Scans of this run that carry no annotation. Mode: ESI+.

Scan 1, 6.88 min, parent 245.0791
70.0296	796
71.0502	949
96.0610	310
100.9300	999
107.0844	288
110.1039	437
113.0638	194
136.0616	534
173.9155	336
181.8690	751
186.9111	874
198.9305	469
206.9143	526
212.9473	531

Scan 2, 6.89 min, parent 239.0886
148.9890	507
156.0741	999
156.1121	119
164.8244	578
164.8506	113
191.2155	107
207.8248	60

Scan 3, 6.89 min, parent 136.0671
93.0442	999
94.0633	717
94.1079	37
105.9561	399
118.9208	358
118.9727	38
119.0070	500
119.0340	601
119.0726	52

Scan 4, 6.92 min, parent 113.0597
67.9350	581
67.9713	35
70.0653	620
70.0881	62
71.9303	739
72.9368	773
72.9825	23
86.0186	999
86.0693	46
86.0929	23
93.0118	392
93.0573	20

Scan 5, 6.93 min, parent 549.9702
80.0096	41
136.0617	840
214.1440	155
364.3652	232
396.3423	58
398.1868	38
432.4784	197
448.7794	280
449.7969	241
451.9704	175
531.9545	999
533.1854	110
546.5013	41
549.9648	85

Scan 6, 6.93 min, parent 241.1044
72.9393	999
72.9736	76
85.0644	283
93.1295	135
110.0000	479
121.0384	416
121.1204	217
123.1155	428
131.9086	226
139.9934	583
143.0948	699
173.8595	591
198.8597	186
228.1450	444

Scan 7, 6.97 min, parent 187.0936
77.9628	54
80.9989	216
90.9047	924
100.9568	999
101.9527	743
101.9646	842
102.9520	631
102.9709	155
103.9536	483
130.9529	73
136.1104	552
136.1552	68
148.0509	62
162.8967	231

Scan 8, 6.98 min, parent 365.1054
72.0047	134
96.9234	463
125.9696	312
139.0610	492
175.0372	771
248.0728	368
286.7914	261
288.8250	107
301.7975	245
311.8337	569
319.9402	248
325.4025	173
327.7850	489
365.1020	999

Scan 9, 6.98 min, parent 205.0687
97.9693	779
120.9541	253
123.0221	999
123.0689	61
130.8972	164
130.9210	29
133.8986	29
148.9031	505
148.9319	84
163.1046	94
163.9647	96
175.8845	831
175.9414	73
178.0744	332

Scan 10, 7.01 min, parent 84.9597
67.0319	999
67.0730	45

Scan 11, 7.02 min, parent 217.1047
84.0514	326
100.9671	734
100.9863	138
101.0580	999
101.0850	125
112.9879	506
115.0058	968
119.8729	953
120.1502	100
129.8764	188
155.0273	102
157.0426	174
162.8299	493
198.9296	129

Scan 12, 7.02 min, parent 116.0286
61.9066	170
70.0637	241
75.0530	99
77.9628	44
90.9021	999

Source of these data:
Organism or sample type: Homo sapiens
Instrument: 6540 Q-TOF LC/MS
Study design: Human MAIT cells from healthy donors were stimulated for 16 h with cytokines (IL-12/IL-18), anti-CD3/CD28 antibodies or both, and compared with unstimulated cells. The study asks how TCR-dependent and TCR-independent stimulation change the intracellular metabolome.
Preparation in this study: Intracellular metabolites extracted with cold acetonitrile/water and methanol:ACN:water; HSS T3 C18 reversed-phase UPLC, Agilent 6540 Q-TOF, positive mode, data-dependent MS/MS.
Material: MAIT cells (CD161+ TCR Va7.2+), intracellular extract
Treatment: IL-12/IL-18 plus anti-CD3/CD28
Time: 16 h
Dataset: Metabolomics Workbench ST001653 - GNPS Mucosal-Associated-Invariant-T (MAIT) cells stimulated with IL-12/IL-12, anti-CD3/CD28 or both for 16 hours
